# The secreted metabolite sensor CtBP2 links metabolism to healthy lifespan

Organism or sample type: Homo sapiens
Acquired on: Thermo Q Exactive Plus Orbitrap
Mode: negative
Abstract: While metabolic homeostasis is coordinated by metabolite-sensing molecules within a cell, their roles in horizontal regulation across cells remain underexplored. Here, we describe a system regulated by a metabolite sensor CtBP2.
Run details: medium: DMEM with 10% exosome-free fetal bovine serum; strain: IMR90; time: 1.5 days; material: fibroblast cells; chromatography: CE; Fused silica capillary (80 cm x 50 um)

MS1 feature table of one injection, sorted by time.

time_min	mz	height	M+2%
11.63	76.970	1.7e4	-
11.64	380.015	1.2e4	-
11.64	96.968	7.0e3	-
11.64	189.504	5.5e3	-
11.65	94.981	4.5e4	-
11.65	96.960	8.8e3	-
11.67	181.072	5.6e4	-
11.68	108.996	3.9e4	-
11.68	76.970	1.8e4	-
11.68	176.936	4.0e4	-
11.68	98.974	8.3e3	-
11.70	207.012	6.2e3	-
11.72	76.970	1.7e4	-
11.73	108.996	3.6e4	-
11.73	188.056	2.8e4	-
11.73	286.033	8.0e3	-
11.73	384.010	7.7e3	-
11.73	212.507	5.6e3	-
11.73	523.999	4.7e3	-
11.75	426.022	1.8e4	-
11.75	108.996	3.4e4	-
11.76	96.968	6.9e3	-
11.79	76.970	1.8e4	-
11.80	94.981	4.8e4	-
11.80	176.936	3.8e4	-
11.80	175.998	2.4e4	-
11.80	646.935	6.6e3	-
11.81	450.981	1.1e4	-
11.81	548.958	6.0e3	-
11.81	353.004	3.6e4	-
11.81	273.038	6.5e3	-
11.86	108.996	3.8e4	-
11.86	75.562	2.0e4	-
11.86	261.073	9.6e3	-
11.86	243.062	4.8e3	-
11.87	94.981	4.5e4	-
11.87	98.974	8.4e3	-
11.87	275.088	8.2e3	-
11.89	174.947	4.0e4	-
11.91	158.925	1.3e4	-
11.92	352.968	3.7e4	3
11.92	126.992	2.5e4	-
11.92	646.898	7.4e3	-
11.93	254.991	1.5e5	3
11.93	450.944	2.3e4	-
11.93	76.970	1.6e4	-
11.93	98.974	7.3e3	-
11.94	548.921	2.1e4	5
11.94	510.989	8.1e3	-
11.95	75.562	1.8e4	-
11.96	94.981	4.2e4	-
11.98	108.996	3.6e4	-
12.00	75.562	1.8e4	-
12.00	108.996	3.9e4	-
12.01	94.981	4.4e4	-
12.02	73.029	1.2e4	-
12.04	108.996	3.6e4	-
12.04	76.970	1.7e4	-
12.05	399.010	1.0e4	-
12.07	199.001	7.6e3	-
12.10	806.753	5.1e3	-
12.12	555.995	5.0e3	-
12.13	108.996	3.7e4	-
12.17	684.830	7.1e3	-
12.18	108.996	3.7e4	-
12.18	608.836	6.5e3	-
12.19	183.996	5.8e3	-
12.20	108.996	3.1e4	-
12.20	368.999	1.4e4	-
12.20	75.562	2.0e4	-
12.20	236.903	1.4e4	-
12.23	436.965	2.2e4	-
12.23	534.942	7.2e3	-
12.24	338.988	6.4e4	-
12.24	168.991	2.0e4	-
12.24	259.022	6.4e3	-
12.27	76.970	1.9e4	-
12.30	345.034	2.4e4	-
12.30	229.046	2.2e4	-
12.30	113.036	1.4e4	-
12.30	352.890	6.4e3	-
12.31	247.057	8.7e4	2
12.31	181.072	5.6e4	-
12.31	94.981	5.1e4	-
12.31	443.011	8.8e3	-
12.31	638.964	5.3e3	-
12.32	123.025	1.7e4	-
12.32	540.987	7.0e3	-
12.32	736.941	5.1e3	-
12.33	98.974	9.2e3	-
12.34	176.936	4.3e4	-
12.34	75.562	1.9e4	-
12.37	94.981	4.7e4	-
12.39	96.960	5.0e3	-
12.41	76.970	1.9e4	-
12.46	436.965	1.4e4	-
12.46	259.022	9.3e3	-
12.46	510.859	8.5e3	-
12.46	196.951	5.9e3	-
12.46	297.153	5.0e3	-
12.48	176.936	4.0e4	-
12.49	94.981	4.7e4	-
12.51	555.993	5.6e3	-
12.51	108.996	3.5e4	-
12.54	75.562	2.1e4	-
12.54	96.960	8.7e3	-
12.55	466.976	8.9e3	-
12.55	564.953	8.0e3	-
12.56	368.999	5.6e4	3
12.57	176.936	3.7e4	-
12.57	183.996	2.9e4	-
12.57	76.970	1.8e4	-
12.61	96.960	8.4e3	-
12.61	409.145	5.4e3	-
12.64	75.562	2.0e4	-
12.64	555.994	5.1e3	-
12.66	176.936	4.1e4	-
12.66	76.970	1.6e4	-
12.67	209.030	9.2e3	-
12.69	317.099	1.0e4	-
12.70	76.970	1.9e4	-
12.71	94.981	4.7e4	-
12.71	154.947	4.8e3	-
12.72	181.072	4.4e4	-
12.75	96.968	6.7e3	-
12.75	241.012	6.6e3	-
12.76	174.041	4.1e4	-
12.76	80.963	5.3e3	-
12.76	556.924	5.0e3	-
12.76	654.901	4.5e3	-
12.77	436.965	1.1e5	4
12.77	534.942	8.1e4	5
12.77	94.981	4.4e4	-
12.77	259.022	2.9e4	-
12.77	360.970	6.3e3	-
12.77	852.820	5.7e3	-
12.77	632.919	4.0e4	7
12.77	169.492	1.5e4	-
12.77	678.984	1.4e4	7
12.77	776.962	7.9e3	-
12.77	209.030	4.7e3	-
12.78	168.991	2.2e5	-
12.78	730.895	1.2e4	-
12.78	458.947	6.5e3	-
12.78	656.865	5.7e3	-
12.79	174.041	6.9e4	-
12.79	94.980	4.4e4	-
12.79	272.017	1.4e4	-
12.79	369.994	1.0e4	-
12.80	108.996	3.4e4	-
12.82	76.970	1.7e4	-
12.83	273.001	1.3e4	-
12.84	181.072	4.5e4	-
12.84	176.936	3.7e4	-
12.84	221.999	2.7e4	-
12.84	151.976	1.3e4	-
12.84	370.978	6.2e3	-
12.84	96.971	5.1e3	-
12.84	683.018	4.7e3	-
12.85	94.981	5.2e4	-
12.85	275.017	4.9e4	3
12.85	75.562	2.1e4	-
12.85	372.994	9.1e3	-
12.85	389.290	5.4e3	-
12.85	544.966	5.0e3	-
12.86	137.005	6.4e3	-
12.87	152.478	4.7e3	-
12.88	596.894	1.8e4	10
12.88	485.043	1.3e4	9
12.88	223.002	9.7e3	-
12.88	470.971	5.2e3	-
12.89	498.917	1.8e5	9
12.89	303.963	6.4e3	-
12.90	151.976	3.6e4	-
12.90	158.037	1.6e4	-
12.90	197.999	1.6e4	7
12.90	221.999	7.0e4	-
12.90	151.480	5.3e4	-
12.90	400.940	3.6e4	9
12.90	237.994	9.6e3	-
12.90	224.986	8.9e3	-
12.90	923.985	6.6e3	-
12.90	305.963	4.8e3	-
12.91	558.884	5.6e3	-
12.91	194.004	4.8e3	-
12.92	772.000	4.8e3	-
12.92	510.979	4.6e3	-
12.93	510.477	1.6e4	-
12.93	158.925	1.3e4	-
12.93	289.995	1.2e4	-
12.93	461.489	1.1e4	-
12.93	98.974	8.6e3	-
12.94	181.072	4.6e4	-
12.94	75.561	1.8e4	-
12.94	387.971	4.7e3	-
12.94	559.466	4.5e3	-
12.95	369.976	1.6e4	-
12.95	194.022	4.7e3	-
12.96	555.994	6.3e3	-
12.99	176.936	3.7e4	-
